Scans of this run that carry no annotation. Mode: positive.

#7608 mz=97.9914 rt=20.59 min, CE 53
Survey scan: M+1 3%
56.9651[1.000]

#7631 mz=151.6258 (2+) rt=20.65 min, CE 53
58.0654[0.796]
59.0732[0.453]
60.0766[0.017]
60.0811[0.077]
72.0810[0.017]
74.0602[0.060]
84.0809[0.075]
114.1279[0.088]
128.6230[0.116]
129.1248[0.019]
151.6260[1.000]

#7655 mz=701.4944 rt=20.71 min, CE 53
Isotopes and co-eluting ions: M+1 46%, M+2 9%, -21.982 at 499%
70.0651[0.058]
74.0969[0.023]
77.9403[0.024]
77.9439[0.044]
120.0814[0.023]
128.9544[0.029]
172.0646[0.024]
225.0382[0.025]
701.4941[1.000]

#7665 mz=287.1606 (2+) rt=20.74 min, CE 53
58.0654[0.015]
70.0653[0.058]
80.0496[0.017]
82.0653[0.022]
84.0809[0.038]
96.9953[0.196]
107.0606[0.046]
108.0685[0.094]
109.0769[0.027]
121.0764[0.052]
122.0846[0.025]
133.0764[0.022]
135.0919[0.015]
136.1000[0.041]
137.1077[0.044]
168.0690[0.022]
197.1292[0.191]
198.1328[0.019]
200.9890[0.018]
227.1395[0.113]
270.0831[0.127]
287.1606[1.000]

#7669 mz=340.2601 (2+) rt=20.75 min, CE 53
82.0653[0.147]
83.0605[0.123]
83.0857[0.197]
84.0810[0.686]
100.1123[1.000]
111.0443[0.148]
130.0865[0.154]
163.6443[0.122]
182.1545[0.327]
209.1653[0.218]
210.1496[0.549]
213.1786[0.246]
227.1760[0.360]
276.7284[0.738]
277.2301[0.297]
296.1969[0.127]
331.2550[0.146]
340.2600[0.595]
342.2048[0.215]
343.3071[0.469]
452.3600[0.222]
453.3574[0.128]

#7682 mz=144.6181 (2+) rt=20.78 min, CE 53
58.0654[0.477]
59.0733[0.167]
60.0811[0.059]
62.9293[0.066]
70.0653[0.039]
72.0810[0.130]
81.0337[0.086]
82.0652[0.041]
83.0492[0.055]
84.0809[0.082]
86.0966[0.064]
100.0758[0.062]
104.9081[0.056]
110.0602[0.049]
111.0442[0.057]
121.6153[0.429]
121.9664[0.108]
122.1171[0.075]
128.0709[0.114]
128.1072[0.093]
129.0548[0.051]
144.6181[1.000]

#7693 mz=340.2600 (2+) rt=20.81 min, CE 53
82.0653[0.113]
83.0857[0.216]
84.0809[0.350]
100.1122[1.000]
110.0602[0.112]
111.0444[0.119]
128.0710[0.130]
163.6442[0.118]
182.1544[0.289]
209.1653[0.221]
210.1496[0.577]
213.1784[0.236]
227.1758[0.313]
276.7284[0.846]
277.2299[0.323]
326.2810[0.109]
331.2544[0.222]
331.7560[0.112]
340.2597[0.763]
343.3073[0.441]
344.3105[0.099]
452.3604[0.253]

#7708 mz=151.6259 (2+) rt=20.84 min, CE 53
58.0654[0.716]
59.0732[0.419]
60.0811[0.065]
67.0545[0.015]
72.0810[0.018]
74.0602[0.051]
84.0809[0.067]
114.1279[0.086]
123.0919[0.016]
128.6231[0.113]
129.1247[0.026]
151.6259[1.000]

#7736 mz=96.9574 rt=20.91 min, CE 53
56.9651[1.000]

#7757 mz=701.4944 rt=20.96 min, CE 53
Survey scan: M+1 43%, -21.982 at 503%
68.9866[0.018]
70.0652[0.040]
77.9443[0.057]
84.0809[0.039]
115.9400[0.019]
128.9539[0.025]
301.0543[0.021]
701.4941[1.000]

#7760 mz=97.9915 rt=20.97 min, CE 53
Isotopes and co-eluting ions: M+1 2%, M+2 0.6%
56.9651[1.000]

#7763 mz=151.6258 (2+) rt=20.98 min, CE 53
58.0654[0.771]
59.0732[0.411]
60.0811[0.069]
67.0544[0.016]
74.0602[0.050]
84.0809[0.069]
109.0763[0.049]
114.1279[0.082]
123.0918[0.037]
128.6231[0.117]
129.1247[0.023]
140.1071[0.015]
151.6259[1.000]

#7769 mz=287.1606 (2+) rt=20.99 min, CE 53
70.0653[0.071]
72.0810[0.018]
80.0497[0.024]
82.0653[0.025]
84.0809[0.027]
94.0654[0.030]
96.9953[0.184]
107.0605[0.034]
108.0685[0.057]
109.0767[0.016]
121.0763[0.058]
122.0841[0.125]
123.0922[0.075]
135.0920[0.029]
145.0762[0.026]
147.0921[0.018]
168.0692[0.019]
197.1291[0.245]
198.1330[0.024]
213.1239[0.096]
270.0830[0.118]
287.1605[1.000]

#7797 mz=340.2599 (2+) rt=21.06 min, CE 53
55.0546[0.105]
82.0652[0.133]
83.0857[0.224]
84.0810[0.372]
100.1122[1.000]
111.0443[0.156]
128.0709[0.104]
163.6442[0.130]
182.1546[0.284]
209.1655[0.213]
210.1497[0.562]
213.1785[0.291]
227.1759[0.369]
276.7283[0.825]
277.2298[0.293]
326.2803[0.129]
331.2546[0.233]
340.2597[0.778]
343.3073[0.448]
344.3103[0.110]
452.3611[0.258]
453.3504[0.108]

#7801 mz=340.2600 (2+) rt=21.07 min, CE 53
82.0654[0.115]
83.0857[0.189]
84.0809[0.425]
100.1122[1.000]
111.0443[0.136]
128.0709[0.129]
130.0866[0.104]
182.1545[0.317]
194.0820[0.126]
209.1655[0.250]
210.1496[0.554]
213.1786[0.167]
213.6799[0.108]
227.1760[0.363]
276.7285[0.795]
277.2303[0.315]
331.2550[0.171]
331.7569[0.106]
340.2598[0.643]
343.3073[0.457]
344.3103[0.121]
452.3609[0.250]

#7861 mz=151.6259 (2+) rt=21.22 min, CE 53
58.0654[0.694]
59.0733[0.389]
60.0766[0.015]
60.0811[0.062]
67.0544[0.017]
70.0653[0.014]
72.0810[0.017]
74.0602[0.051]
84.0809[0.080]
109.0762[0.062]
114.1280[0.083]
123.0919[0.027]
128.6231[0.122]
129.1249[0.022]
132.1023[0.018]
150.0921[0.027]
150.1126[0.028]
151.6260[1.000]

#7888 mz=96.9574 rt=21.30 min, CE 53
56.9651[1.000]

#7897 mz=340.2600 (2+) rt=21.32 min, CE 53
82.0653[0.128]
83.0857[0.204]
84.0809[0.165]
100.1122[1.000]
111.0443[0.146]
128.0708[0.156]
163.6443[0.128]
182.1545[0.336]
209.1655[0.247]
210.1495[0.659]
213.1786[0.363]
213.6805[0.099]
227.1759[0.402]
276.7284[0.932]
277.2300[0.314]
326.2811[0.139]
331.2547[0.206]
340.2596[0.794]
343.3072[0.497]
344.3107[0.109]
452.3603[0.310]
453.3533[0.111]

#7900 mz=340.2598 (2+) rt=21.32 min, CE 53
82.0652[0.131]
83.0857[0.191]
84.0810[0.202]
100.1122[1.000]
110.0602[0.112]
111.0442[0.146]
128.0711[0.147]
163.6440[0.142]
182.1545[0.343]
209.1656[0.237]
210.1495[0.576]
213.1785[0.208]
227.1757[0.397]
276.7283[0.817]
277.2302[0.306]
326.2813[0.104]
331.2548[0.193]
340.2598[0.802]
343.3073[0.476]
344.3100[0.105]
452.3601[0.274]
453.3561[0.120]

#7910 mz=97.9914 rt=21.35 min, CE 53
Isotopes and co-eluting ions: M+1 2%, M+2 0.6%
56.9651[1.000]

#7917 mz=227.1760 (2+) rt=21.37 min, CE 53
70.0653[0.080]
71.0606[0.022]
72.0809[0.051]
83.0857[0.055]
84.0809[0.055]
100.1122[1.000]
101.1155[0.060]
113.0825[0.057]
136.0763[0.021]
136.0955[0.022]
137.1079[0.021]
141.1151[0.024]
157.0977[0.035]
163.6441[0.023]
183.1246[0.022]
209.1655[0.244]
210.1682[0.031]
213.1786[0.053]
227.1758[0.604]

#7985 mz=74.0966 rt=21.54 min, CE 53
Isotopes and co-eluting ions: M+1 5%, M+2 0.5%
56.0498[0.013]
74.0966[1.000]

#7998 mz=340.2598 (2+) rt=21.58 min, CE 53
55.0545[0.144]
82.0653[0.099]
83.0857[0.200]
100.1122[1.000]
111.0442[0.142]
128.0710[0.124]
163.6444[0.132]
182.1545[0.332]
209.1654[0.236]
210.1496[0.602]
213.1783[0.272]
227.1758[0.406]
276.7283[0.846]
277.2299[0.291]
326.2801[0.116]
331.2547[0.200]
331.7567[0.102]
340.2597[0.700]
343.3071[0.474]
344.3104[0.090]
452.3608[0.263]
453.3529[0.093]

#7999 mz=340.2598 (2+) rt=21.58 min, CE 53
55.0545[0.107]
82.0653[0.108]
83.0856[0.196]
100.1122[1.000]
110.0602[0.096]
111.0442[0.139]
128.0707[0.109]
163.6443[0.105]
182.1545[0.333]
209.1654[0.224]
210.1495[0.559]
213.1784[0.224]
227.1757[0.368]
276.7282[0.741]
277.2299[0.299]
326.2814[0.113]
331.2539[0.170]
340.2599[0.663]
343.3069[0.458]
344.3099[0.108]
452.3605[0.269]
453.3553[0.119]

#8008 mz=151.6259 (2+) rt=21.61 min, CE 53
57.0337[0.035]
58.0654[0.669]
59.0732[0.401]
60.0447[0.045]
60.0810[0.064]
61.0287[0.032]
69.0337[0.075]
70.0653[0.140]
74.0603[0.050]
84.0809[0.158]
98.0603[0.050]
99.0443[0.059]
109.0762[0.058]
114.1280[0.081]
117.0560[0.038]
123.0920[0.048]
128.6230[0.107]
132.1025[0.035]
134.0815[0.109]
150.0918[0.215]
150.1120[0.065]
151.6259[1.000]

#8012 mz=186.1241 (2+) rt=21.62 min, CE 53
67.0545[0.063]
69.0700[0.026]
70.0653[0.123]
72.0810[0.260]
84.0810[0.252]
85.0398[0.508]
92.0445[0.023]
95.0492[0.029]
96.0809[0.037]
97.0760[0.028]
104.9081[0.034]
112.0758[0.026]
113.0347[0.287]
114.0428[0.035]
114.0664[0.042]
128.9538[0.251]
129.1022[0.023]
141.1026[0.092]
168.1137[0.129]
169.0976[1.000]
170.1018[0.100]
186.1245[0.651]

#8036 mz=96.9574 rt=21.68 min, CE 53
56.9651[1.000]

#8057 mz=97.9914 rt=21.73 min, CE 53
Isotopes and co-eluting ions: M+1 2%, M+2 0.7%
56.9651[1.000]

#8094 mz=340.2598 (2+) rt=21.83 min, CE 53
55.0545[0.159]
82.0653[0.113]
83.0857[0.190]
100.1122[1.000]
111.0442[0.135]
128.0708[0.117]
163.6443[0.109]
182.1546[0.331]
209.1655[0.227]
210.1496[0.561]
213.1786[0.284]
213.6803[0.111]
227.1758[0.329]
276.7283[0.777]
277.2302[0.275]
331.2550[0.231]
331.7552[0.095]
340.2599[0.812]
343.3073[0.434]
344.3115[0.095]
452.3606[0.279]
453.3537[0.099]

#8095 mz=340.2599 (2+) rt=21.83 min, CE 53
82.0653[0.108]
83.0857[0.190]
100.1122[1.000]
110.0603[0.099]
111.0443[0.113]
128.0709[0.130]
163.6441[0.124]
182.1546[0.314]
209.1652[0.216]
210.1496[0.542]
213.1785[0.306]
213.6801[0.097]
227.1758[0.334]
276.7284[0.767]
277.2299[0.271]
326.2808[0.121]
331.2547[0.149]
331.7564[0.102]
340.2599[0.658]
343.3073[0.449]
452.3602[0.193]
453.3569[0.106]

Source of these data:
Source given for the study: Mus musculus
Mass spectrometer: Thermo Q Exactive Orbitrap
Sample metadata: material: Feces; chromatography: HILIC; Merck SeQuant ZIC-pHILIC (150 x 2.1mm,5um)
Study: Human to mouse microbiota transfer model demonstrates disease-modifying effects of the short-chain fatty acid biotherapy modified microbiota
